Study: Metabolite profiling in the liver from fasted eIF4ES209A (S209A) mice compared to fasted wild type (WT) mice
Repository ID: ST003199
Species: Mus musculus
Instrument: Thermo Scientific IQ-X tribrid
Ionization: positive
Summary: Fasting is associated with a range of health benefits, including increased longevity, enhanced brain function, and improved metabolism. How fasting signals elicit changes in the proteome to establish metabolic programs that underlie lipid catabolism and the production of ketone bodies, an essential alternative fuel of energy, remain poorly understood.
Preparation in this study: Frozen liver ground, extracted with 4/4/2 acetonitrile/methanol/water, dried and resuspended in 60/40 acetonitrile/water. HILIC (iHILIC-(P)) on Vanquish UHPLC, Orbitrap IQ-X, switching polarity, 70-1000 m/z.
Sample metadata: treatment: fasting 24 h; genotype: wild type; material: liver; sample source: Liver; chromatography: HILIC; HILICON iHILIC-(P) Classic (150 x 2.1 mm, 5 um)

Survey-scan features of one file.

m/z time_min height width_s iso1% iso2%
497.058 8.30 1.3e6 7 14 -
335.065 8.30 1.2e6 9 13 -
470.145 8.30 1.2e6 10 18 3
176.067 8.33 2.3e6 7 5 -
325.044 8.35 7.0e6 9 9 2
97.028 8.35 1.4e6 9 4 -
649.080 8.35 8.9e5 7 24 6
249.064 8.35 8.4e5 11 8 -
489.116 8.40 6.4e6 8 15 3
164.074 8.40 1.7e6 9 6 3
102.055 8.40 1.0e6 9 4 -
175.083 8.43 1.2e6 9 5 -
204.087 8.48 6.8e6 8 8 1
138.055 8.48 1.8e6 8 6 -
354.140 8.48 7.8e5 23 13 -
168.066 8.48 6.4e5 8 8 -
608.090 8.51 3.8e6 9 20 5
186.076 8.51 3.2e6 9 8 -
324.130 8.51 6.8e5 11 13 -
144.066 8.51 6.5e5 9 - -
132.077 8.56 2.2e6 11 4 -
212.044 8.56 2.1e6 8 4 -
353.113 8.56 1.8e6 9 12 4
342.140 8.56 8.7e5 8 12 -
300.085 8.58 2.4e6 8 11 2
277.140 8.58 2.1e6 8 12 -
114.066 8.58 2.0e6 9 4 -
122.081 8.58 8.2e5 23 4 -
326.127 8.61 9.4e5 8 15 -
218.066 8.66 7.0e5 8 9 -
349.055 8.69 5.7e6 9 10 2
142.027 8.69 5.0e6 11 2 1
137.046 8.69 3.1e6 9 5 -
74.096 8.69 8.8e5 18 4 -
428.038 8.71 1.1e7 9 11 2
348.071 8.74 3.0e6 14 9 2
335.075 8.74 9.2e5 8 9 3
664.173 8.74 8.3e5 8 26 12
136.062 8.79 2.1e6 37 - -
176.165 8.84 6.4e5 9 8 -
324.060 9.05 2.3e6 8 10 -
447.069 9.05 2.1e6 6 13 -
171.113 9.05 1.6e6 23 7 -
144.982 9.05 1.3e6 69 5 44
122.081 9.05 1.0e6 25 - -
389.133 9.05 7.9e5 6 17 -
100.112 9.05 7.2e5 8 8 -
124.087 9.05 6.8e5 94 9 -
233.150 9.07 2.0e6 8 11 -
631.150 9.07 7.3e5 11 26 -
276.156 9.07 6.8e5 8 - -
219.005 9.15 8.1e5 8 - -
237.016 9.15 6.0e5 9 - -
104.107 9.23 3.8e8 14 0 -
105.110 9.23 2.4e7 12 2 -
405.010 9.23 5.6e6 11 12 3
584.089 9.23 2.1e6 8 19 -
422.036 9.23 8.6e5 8 - -
104.111 9.28 4.2e6 14 6 27
104.112 9.28 1.8e6 15 14 65
105.104 9.28 1.4e6 14 - -
104.100 9.28 6.2e5 11 - -
104.115 9.28 6.0e5 15 - -
105.113 9.31 7.5e5 8 - -
104.107 9.36 1.5e8 6 - -
364.066 9.38 1.2e7 8 8 2
295.150 9.38 9.0e5 9 10 -
727.123 9.38 8.9e5 8 29 -
132.102 9.38 6.0e5 11 - -
152.057 9.41 8.9e5 9 6 -
265.112 9.51 1.8e6 16 12 5
654.186 9.57 6.3e5 9 27 10
508.004 9.59 1.3e6 9 11 4
136.062 9.62 1.9e6 27 5 -
529.973 9.62 6.8e5 9 26 16
116.107 9.67 9.7e5 13 6 -
242.642 9.70 2.5e6 9 22 -
744.084 9.75 2.4e6 9 27 7
654.062 9.80 1.3e6 9 19 6
123.055 9.83 5.0e6 20 6 -
212.095 9.91 1.1e7 100 7 4
307.084 9.98 7.9e5 9 24 -
613.160 10.01 1.3e7 9 25 11
175.144 10.09 8.4e5 9 7 -
171.113 10.11 1.4e6 152 9 -
206.152 10.11 1.0e6 9 20 -
104.071 10.14 1.5e6 77 5 -
247.167 10.14 1.1e6 143 - -
132.102 10.24 8.6e5 14 6 -
162.113 10.27 7.8e5 8 - -
203.150 10.35 6.5e6 13 8 -
444.032 10.35 7.7e5 11 11 -
160.076 10.37 9.4e5 19 10 -
306.076 10.50 5.7e5 9 11 -
137.071 10.69 1.2e6 13 7 -
157.170 10.71 9.7e5 28 - -
189.160 10.82 5.6e6 11 9 -
298.188 10.84 1.6e6 14 13 -
357.251 10.97 1.5e6 13 18 2
191.139 11.05 1.6e6 11 8 -
133.097 11.08 8.1e6 14 5 -
116.071 11.08 5.2e6 14 5 -
115.087 11.08 2.1e6 16 5 -
714.645 11.11 6.4e5 36 - -
714.728 11.11 5.7e5 36 - -
255.098 11.18 3.6e6 14 11 1
161.129 11.37 2.0e6 13 7 -
246.181 11.69 2.9e7 13 12 1
120.102 11.71 2.5e6 95 5 -
84.081 11.92 2.1e6 6 8 -
147.113 11.98 1.8e7 14 7 -
130.086 11.98 6.9e6 13 6 -
84.081 11.98 3.4e6 13 5 -
102.091 11.98 7.0e5 19 5 -
358.201 11.98 6.4e5 13 16 4
144.982 12.34 1.9e6 35 4 47
234.077 12.58 7.7e5 33 7 5
257.933 12.71 2.3e6 11 - -
234.077 12.98 8.0e5 36 7 4
122.081 13.00 1.1e6 60 4 -
136.062 13.14 1.2e6 40 - -
250.051 13.32 8.0e5 16 7 8
84.911 13.40 1.6e6 5 - -
84.911 13.48 2.5e6 10 - -
86.909 13.48 1.2e6 11 - -
78.956 13.61 1.3e6 6 - -
232.842 13.64 5.7e5 13 - -
176.875 13.67 7.0e6 16 1 23
94.930 13.67 5.4e6 14 - -
216.868 13.67 2.2e6 16 1 20
298.814 13.67 1.6e6 14 2 27
96.928 13.67 9.6e5 16 - -
160.901 13.69 1.1e7 16 1 16
282.840 13.69 2.3e6 14 2 20
338.807 13.69 8.6e5 12 2 28
144.928 13.72 7.4e6 16 1 8
200.894 13.72 2.7e6 14 1 13
78.956 13.72 1.7e6 12 - -
266.866 13.72 1.7e6 12 2 12
322.833 13.72 1.0e6 12 3 20
306.859 13.72 6.4e5 12 3 13
128.954 13.74 2.0e6 12 1 1
184.920 13.74 1.3e6 14 1 7
250.892 13.74 5.9e5 12 3 7
247.167 14.17 7.6e5 207 12 -
136.062 14.19 1.1e6 24 - -
158.165 14.22 8.0e5 34 8 -
123.055 14.38 1.7e6 248 - -
136.062 14.38 1.1e6 16 - -
144.982 14.38 1.0e6 240 - -
250.051 14.40 9.3e5 243 7 -
171.149 14.61 8.6e5 250 - -
136.062 14.64 1.1e6 27 - -
136.062 15.65 1.2e6 22 - -
104.071 15.68 1.2e6 243 - -
136.062 15.81 1.1e6 8 - -
136.062 16.05 1.1e6 8 - -
90.091 16.15 5.8e5 20 - -
122.081 16.36 1.3e6 241 4 -
90.091 16.39 6.0e5 46 - -
90.091 17.25 5.7e5 28 - -
136.062 17.30 1.0e6 17 - -
136.062 17.54 1.0e6 19 - -
212.095 17.88 1.3e7 185 7 1
234.077 17.88 1.5e6 180 - -
